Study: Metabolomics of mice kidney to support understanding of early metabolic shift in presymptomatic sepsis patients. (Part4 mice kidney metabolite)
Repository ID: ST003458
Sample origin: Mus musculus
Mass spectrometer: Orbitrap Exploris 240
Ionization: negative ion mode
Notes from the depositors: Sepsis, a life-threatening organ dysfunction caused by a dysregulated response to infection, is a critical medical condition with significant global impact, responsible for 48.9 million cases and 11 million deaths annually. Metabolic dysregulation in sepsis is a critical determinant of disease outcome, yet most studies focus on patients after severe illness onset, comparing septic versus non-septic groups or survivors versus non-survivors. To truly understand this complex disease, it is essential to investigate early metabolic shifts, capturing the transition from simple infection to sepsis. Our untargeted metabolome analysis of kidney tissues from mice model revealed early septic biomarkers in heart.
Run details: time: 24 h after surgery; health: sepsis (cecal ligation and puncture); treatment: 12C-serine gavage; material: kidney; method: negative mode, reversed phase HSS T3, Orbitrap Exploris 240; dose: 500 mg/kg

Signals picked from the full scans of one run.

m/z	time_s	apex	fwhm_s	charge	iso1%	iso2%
248.922	529	8.0e4	4	-	-	-
625.223	529	5.1e5	5	1	35	37
559.236	529	4.5e5	5	1	26	34
624.215	529	2.8e5	5	-	-	-
565.239	529	2.5e5	5	1	44	-
553.211	529	2.5e5	5	-	-	-
469.264	529	1.7e5	5	1	48	-
455.188	529	1.6e5	3	-	-	-
620.222	529	1.6e5	5	1	46	-
572.147	529	1.4e5	4	-	-	-
692.205	529	1.2e5	5	-	-	-
501.202	529	1.1e5	5	-	-	-
495.267	529	9.8e4	5	-	-	-
555.196	529	8.5e4	4	-	-	-
569.306	529	8.4e4	3	-	-	-
793.136	529	7.9e4	5	-	-	-
693.210	530	2.8e5	5	1	40	42
615.268	530	1.9e5	6	1	44	-
609.251	530	1.9e5	6	1	25	-
394.152	530	1.7e5	3	-	-	-
445.149	530	1.4e5	3	-	-	-
761.198	530	1.2e5	6	-	-	-
715.200	530	1.1e5	5	-	-	-
393.250	530	1.1e5	4	-	-	-
611.155	530	1.0e5	4	-	-	-
677.238	530	1.0e5	5	-	-	-
548.196	531	3.2e5	6	1	36	-
569.206	531	1.7e5	6	-	-	-
377.162	531	1.4e5	2	-	-	-
125.873	531	1.3e5	3	-	-	-
300.067	531	1.7e5	3	-	-	-
255.929	531	1.4e5	12	-	-	-
446.162	531	1.2e5	4	-	-	-
436.132	531	1.2e5	4	-	-	-
385.163	531	9.5e4	10	-	-	-
379.156	536	2.9e5	6	1	22	-
544.997	536	1.8e5	3	1	41	31
530.024	536	1.1e5	3	-	-	-
457.099	536	1.0e5	6	-	-	-
600.007	536	9.0e4	3	-	-	-
